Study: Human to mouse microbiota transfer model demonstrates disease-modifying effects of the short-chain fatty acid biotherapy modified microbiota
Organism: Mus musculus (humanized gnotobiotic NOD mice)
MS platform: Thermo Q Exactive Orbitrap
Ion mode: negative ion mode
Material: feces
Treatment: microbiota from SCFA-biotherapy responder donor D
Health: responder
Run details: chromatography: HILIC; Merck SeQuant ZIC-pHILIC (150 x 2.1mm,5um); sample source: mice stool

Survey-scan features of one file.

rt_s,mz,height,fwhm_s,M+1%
933,576.3429,5.5e5,16,34
933,357.1046,3.3e5,35,-
933,203.1036,3.0e5,20,-
933,293.0452,2.7e5,14,-
933,335.1035,2.5e5,15,-
934,275.1247,6.5e5,16,-
934,330.1432,4.9e5,14,-
934,264.0513,3.5e5,18,-
934,117.0042,3.1e5,19,-
934,399.0456,2.9e5,15,-
934,480.1822,2.2e5,37,-
934,459.1395,2.1e5,13,-
935,557.1883,6.3e5,15,24
935,494.2845,2.4e5,50,-
935,281.1254,7.1e5,16,14
935,434.2141,2.1e5,24,-
936,449.1195,2.1e5,14,-
937,335.1459,2.5e6,22,-
937,285.1203,2.4e6,19,11
937,118.0226,1.4e6,20,-
937,450.1994,3.3e5,15,-
937,338.0877,3.0e5,20,-
938,273.1454,7.0e5,27,19
938,260.0235,2.4e5,19,-
939,203.0673,3.8e5,34,-
939,99.0087,2.5e5,23,-
940,195.0410,1.4e6,16,9
940,432.1740,9.1e5,39,-
940,308.0988,5.9e5,18,-
940,336.1492,3.8e5,20,-
940,148.0613,2.9e5,16,-
941,167.0348,1.0e6,17,11
941,129.0192,9.5e5,20,-
941,119.0233,2.7e5,18,-
941,473.1503,2.1e5,38,-
942,495.1695,5.2e5,25,-
942,222.0772,3.2e5,17,-
942,343.0831,3.0e5,26,-
942,117.0326,2.4e5,13,-
943,260.0409,6.9e5,15,13
943,272.0492,4.4e5,16,16
943,329.1472,2.6e5,15,-
943,178.0720,2.6e5,24,-
943,408.1999,2.3e5,22,-
944,443.1778,7.3e5,30,25
944,210.0519,4.0e5,14,-
945,405.1147,1.3e6,23,21
945,346.0556,4.6e5,16,-
945,204.9810,4.4e5,79,-
945,294.0831,4.2e5,18,-
946,132.0665,2.2e6,14,6
946,358.1615,9.3e5,19,19
946,251.0560,5.0e5,18,13
946,322.1143,3.9e5,22,20
946,321.1307,3.0e5,28,-
946,260.0884,2.5e5,48,-
946,469.1535,2.3e5,21,-
946,333.0593,4.2e5,13,-
946,280.0685,3.1e5,12,-
946,301.1035,3.1e5,22,-
946,369.1662,2.8e5,18,27
947,233.0777,3.5e5,26,-
947,134.0471,2.3e5,22,-
947,168.0300,2.0e5,16,-
948,468.1503,8.8e5,27,-
948,154.0510,5.8e5,17,-
948,471.0849,2.7e5,17,-
948,209.0124,2.1e5,17,-
949,305.0873,9.9e5,18,-
949,210.9919,4.8e5,15,-
949,470.1480,4.4e5,28,-
949,365.0989,2.7e5,18,36
949,163.0399,2.3e5,15,-
950,322.0773,2.4e5,24,-
952,90.9712,1.7e6,85,-
952,286.0664,3.6e5,12,-
952,230.0668,3.1e5,19,-
953,232.0459,5.8e5,19,-
953,212.0443,4.9e5,15,-
953,196.0701,3.9e5,14,-
954,296.0887,7.2e5,27,15
954,639.1085,2.9e5,17,-
955,363.0919,2.2e5,40,-
955,300.0710,2.1e5,18,-
955,337.0768,2.0e5,17,-
956,315.1311,1.6e6,20,14
956,427.2310,2.0e5,17,-
957,104.0352,2.4e6,15,4
958,218.0127,1.2e6,17,9
958,241.0025,2.5e5,42,-
958,433.1937,2.1e5,15,-
958,181.0141,4.1e5,20,-
958,293.1358,2.0e5,17,-
959,108.0423,3.3e5,14,-
960,313.1402,7.3e5,27,21
960,96.9697,5.2e5,30,-
960,339.1086,4.3e5,16,-
960,323.1343,2.5e5,16,-
961,299.1360,1.6e6,18,14
961,160.0251,3.7e5,19,-
961,229.0466,2.3e5,16,-
963,305.1354,2.4e5,23,-
963,216.1351,2.3e5,18,-
964,306.0836,2.3e5,16,-
965,291.0724,3.0e5,19,-
966,232.0284,1.6e6,19,11
966,258.0614,4.8e5,26,-
966,351.0867,2.4e5,20,-
967,305.0809,1.2e6,14,-
967,349.1615,4.6e5,47,-
967,332.1461,4.2e5,35,14
967,317.1473,3.3e5,17,-
967,128.0175,2.7e5,18,-
967,157.0141,2.4e5,19,-
967,119.5054,2.1e5,15,-
968,268.0859,1.1e6,14,-
968,255.0508,4.7e5,20,-
968,281.1256,4.3e5,14,15
970,240.0182,8.6e5,20,7
970,286.0603,4.7e5,17,-
970,289.1402,4.6e5,22,-
970,293.0453,4.4e5,14,-
970,301.1164,2.8e5,20,-
970,223.0458,1.1e6,19,9
970,359.0617,8.6e5,19,19
970,240.0512,6.3e5,18,13
970,321.0872,4.8e5,19,-
970,116.0174,3.5e5,19,-
971,175.0247,2.1e6,28,-
971,212.0232,4.5e5,15,-
972,333.0593,3.8e5,14,12
972,327.1558,2.4e5,14,-
972,219.0621,2.3e5,17,-
972,221.0124,2.3e5,18,-
973,421.1396,3.3e5,20,-
973,259.1296,2.4e5,12,-
974,204.9131,4.2e5,85,-
975,167.9971,8.4e5,14,-
975,218.0668,7.0e5,15,-
977,260.0231,8.8e5,16,-
977,286.0026,8.4e5,22,15
977,379.0642,2.9e5,32,20
979,333.0825,2.8e5,20,-
979,142.4976,2.4e5,20,-
981,371.0827,4.7e5,14,14
982,247.0305,3.8e5,14,-
983,262.0566,2.1e6,18,11
983,130.5247,3.1e5,12,-
984,230.0304,1.6e6,17,9
984,433.1809,3.6e5,28,24
984,352.0881,3.2e5,21,-
984,291.1196,2.7e5,30,-
984,300.0125,3.3e5,14,-
985,103.0036,1.5e6,18,4
985,315.1310,1.4e6,19,-
985,168.0301,5.6e5,16,-
985,325.0923,4.9e5,16,23
986,260.1250,6.8e5,16,-
986,713.4731,5.9e5,128,-
986,381.2140,5.6e5,19,27
986,322.0776,4.6e5,19,-
988,260.0344,8.5e5,15,11
988,178.0719,4.9e5,17,-
989,122.0246,2.4e5,27,-
990,276.0723,1.4e6,20,10
991,327.0831,1.4e6,15,15
992,323.1458,8.1e5,17,15
993,261.1455,7.5e5,17,12
993,274.1046,5.3e5,21,-
993,251.1398,2.4e5,17,-
993,203.0672,2.1e5,17,-
995,290.0879,9.2e5,18,19
995,367.1982,7.8e5,16,23
995,295.1297,4.8e5,16,17
995,303.1315,2.0e5,14,-
996,187.0246,5.4e5,15,-
996,358.7989,2.1e5,38,-
996,715.4719,2.8e5,72,-
996,274.1407,2.8e5,18,-
996,525.2085,2.4e5,73,39
998,677.4958,3.8e5,84,-
999,96.9696,4.9e5,12,-
999,238.8871,2.9e5,71,-
1000,138.9414,1.1e6,89,-
1000,162.9474,1.1e6,65,-
1001,503.1612,8.8e5,45,-
1001,353.0717,8.4e5,31,-
1001,276.8535,3.9e5,41,-
1002,280.0130,1.7e6,14,10
1002,172.9169,1.7e6,85,-
1002,238.8589,6.6e5,38,-
1002,200.9030,4.2e5,50,-
1002,97.9837,2.5e5,61,-
1003,217.0049,4.5e5,14,-
1003,177.9313,2.9e5,43,-
1003,317.9689,2.5e5,13,-
1003,156.9134,2.2e5,39,-
1004,118.9575,1.4e6,67,-
1004,182.9311,1.3e6,85,-
1004,193.0352,8.4e5,40,-
1004,139.5029,7.5e5,15,-
1004,336.8184,4.8e5,37,-
1004,331.1262,3.2e5,18,25
1005,200.9417,7.2e5,86,-
1005,298.8615,5.5e5,42,-
1005,541.1163,2.4e5,38,-
1006,220.8870,1.9e6,56,-
1006,260.9054,1.0e6,47,5
1006,260.0416,4.1e5,11,-
1006,489.2317,2.1e5,58,-
1006,116.9728,2.0e5,5,-
1007,216.9156,7.9e5,51,-
1007,254.8615,4.8e5,52,-
1007,273.0614,4.5e5,17,-
1007,222.8849,3.1e5,46,-
1007,156.9519,2.4e5,76,-
1007,229.0464,2.2e5,19,-
1007,282.8876,2.1e5,49,-
1007,255.0751,2.0e5,10,-
1007,154.9153,1.4e6,51,-
1007,320.8446,2.6e5,39,-
1007,292.8274,2.6e5,38,-
1007,117.9628,2.4e5,54,-
1007,398.8170,2.0e5,30,-
1009,487.3052,1.5e6,185,-
1009,217.1191,1.1e6,13,10
1010,156.9387,6.5e5,56,-
1010,714.4762,3.0e5,112,-
1010,145.0141,2.7e5,16,-
1013,245.1253,1.8e6,16,13
1013,194.9968,2.9e5,18,-
1014,283.0814,3.1e5,15,-
1015,513.3287,6.0e5,94,-
1015,394.1838,2.9e5,26,-
1015,446.1886,2.4e5,19,-
1017,224.0562,5.2e5,16,-
1017,241.0023,2.7e5,13,-
1018,253.0385,1.3e6,16,12
1018,451.3284,1.1e6,85,-
1018,287.0523,4.9e5,20,-
1018,217.0352,4.1e5,16,-
1018,279.0172,4.9e5,19,-
1018,544.1879,3.7e5,28,-
1018,433.1929,2.7e5,17,-
1018,343.0887,2.6e5,15,-
1018,360.1343,2.1e5,17,-
1019,739.4968,3.2e5,83,-
1019,327.1074,3.2e5,15,-
1019,119.0015,2.7e5,22,-
1019,285.0857,2.6e5,15,-
1019,275.0884,2.3e5,15,-
1020,289.1516,2.1e6,15,14
1020,307.0716,1.6e6,17,-
1020,247.1298,1.1e6,17,11
1020,225.0991,2.7e5,14,-
1022,277.1402,6.7e5,25,-
1022,345.0271,3.1e5,15,-
1023,393.0580,2.1e6,16,16
1023,455.0581,6.1e5,15,-
1023,317.0853,6.0e5,19,-
1023,493.0138,4.8e5,13,-
1023,439.0839,2.7e5,13,-
1024,90.9712,1.8e6,13,-
1024,317.1076,1.2e6,12,-
1024,317.1161,1.2e6,13,-
1024,299.1361,7.3e5,20,-
1024,317.1972,5.9e5,16,-
1024,263.1146,3.9e5,20,-
1024,351.0384,3.7e5,33,-
1024,635.2052,2.5e5,19,-
1025,377.0858,1.0e6,16,19
1025,308.0752,2.2e5,21,-
1026,397.2090,4.3e5,17,-
1026,477.0397,2.6e5,16,-
1027,673.2551,1.2e6,11,30
1027,455.1888,3.6e5,27,-
1027,657.2799,3.6e5,11,-
1027,361.1116,2.2e5,13,-
1028,711.2110,3.8e5,11,30
1028,515.1244,3.0e5,31,-
1028,450.2089,7.4e5,19,-
1028,438.1252,4.6e5,14,-
1028,452.3318,3.6e5,79,-
1028,390.1445,3.0e5,19,-
1028,267.0162,2.4e5,23,-
1029,400.1465,7.0e5,16,-
1029,291.1558,5.5e5,15,-
1029,347.1209,3.5e5,14,-
1029,451.1913,3.3e5,40,-
1030,357.1404,2.1e5,17,-
1030,96.9773,2.0e5,231,-
1031,665.2141,6.9e5,37,34
1031,322.0776,5.7e5,17,19
1031,389.1672,5.4e5,22,-
1032,191.0196,3.0e5,15,-
1032,372.1043,3.0e5,19,-
1033,405.0709,2.9e5,17,-
1034,96.9696,7.0e5,79,-
1034,489.3025,5.7e5,145,-
1034,387.0601,5.0e5,23,22
1034,488.3084,4.7e5,149,-
1034,304.1153,3.0e5,14,-
1035,325.1071,8.6e5,13,-
1035,333.1418,4.4e5,16,-
1036,262.9724,3.0e5,14,-
1038,740.4940,4.4e5,155,-
1038,239.0560,2.5e5,20,-
1040,345.1087,2.5e5,13,-
1040,276.0724,2.4e5,17,-
1041,289.0925,5.6e5,26,-
1042,185.0090,8.8e5,16,10
1043,515.3274,3.2e5,167,-
1044,351.0978,7.7e5,19,16
1044,275.1362,6.2e5,14,12
1044,226.0355,3.7e5,14,-
1044,251.1400,2.7e5,24,-
1045,179.0560,7.8e5,16,6
1045,398.1925,5.2e5,16,-
1045,461.1883,3.5e5,32,-
1045,315.1310,3.3e5,29,-
1046,420.1554,2.2e6,27,20
1048,297.1201,2.2e5,18,15
1050,381.1082,2.1e6,19,15
1051,278.0451,4.1e5,14,-
1052,261.1458,2.5e5,36,-
1053,178.0720,7.6e5,20,8
1053,424.1950,3.7e5,22,21
1054,190.0506,3.6e5,20,-
1054,275.0885,5.6e5,16,14
1055,166.9836,2.1e5,204,-
1060,307.0128,3.6e5,32,-
1060,436.1936,2.4e5,18,-
1061,456.1357,3.7e5,20,21
1062,305.0335,1.4e6,16,12
1062,203.1036,8.2e5,14,9
1063,319.1622,1.6e6,14,14
1064,213.0073,4.0e5,20,-
1065,333.1414,3.2e5,17,-
1070,241.0119,1.2e6,14,7
1071,405.0707,2.7e5,26,-
1071,389.1674,2.6e5,22,-
1073,305.1467,4.7e5,14,15
1073,377.1676,3.2e5,18,26
1073,246.0619,2.3e5,18,-
1074,379.0927,4.5e5,18,-
1076,369.0672,1.2e6,18,14
1078,387.0601,6.8e5,30,16
1079,178.9655,3.4e5,15,-
1080,152.9862,4.6e5,13,-
1081,237.0404,1.5e6,22,-
1081,249.0043,2.2e5,18,20
1082,262.0567,6.7e5,16,10
1082,386.0841,2.2e5,30,-
1083,380.0765,6.5e5,19,16
1085,514.3245,1.0e6,209,-
1086,189.0880,2.3e5,14,-
1087,198.1056,2.1e5,13,-
1089,225.0074,1.7e6,14,8
1089,479.1990,7.6e5,27,-
1090,243.0179,7.7e5,19,7
1091,96.9600,9.4e5,13,-
1092,339.0872,2.1e5,14,-
1093,359.1246,3.6e5,17,17
1094,381.1082,9.7e5,17,-
1096,96.9696,5.8e5,11,-
1098,172.9578,2.6e5,62,-
1101,96.9600,1.9e6,9,-
1102,168.9811,1.1e6,14,4
1102,357.1401,5.4e5,20,14
1104,241.0023,3.8e5,20,8
1104,154.0145,3.0e5,15,8
1105,253.0021,2.5e5,17,-
1107,96.9696,5.9e5,9,-
1107,244.0461,3.7e5,19,12
1107,297.0644,2.1e5,20,-
1119,286.0236,4.2e5,16,-
1119,173.0090,3.1e5,19,-
1119,268.0461,3.9e5,16,-
1119,281.0322,3.6e5,24,-
1120,358.0897,2.2e5,17,19
1121,182.9967,1.2e6,11,5
1122,286.0565,2.4e5,14,-
1123,191.0196,1.9e6,29,7
1123,279.0178,9.9e5,16,11
1123,198.9916,2.3e5,13,-
1123,232.0456,2.3e5,13,-
1124,175.0246,1.7e6,15,6
1124,220.9760,1.5e6,23,9
1124,208.9760,5.2e5,13,-
1124,192.9100,2.7e5,30,-
1124,180.9423,2.5e5,19,-
1125,216.9091,9.2e5,14,-
1125,285.0282,4.4e5,15,-
1125,301.0231,2.0e5,13,-
1126,98.9558,8.2e5,15,-
1126,136.9399,5.9e5,20,15
1126,174.9371,4.9e5,10,-
1126,549.2959,4.1e5,9,32
1126,234.9916,3.2e5,14,-
1126,134.9159,2.0e5,23,-
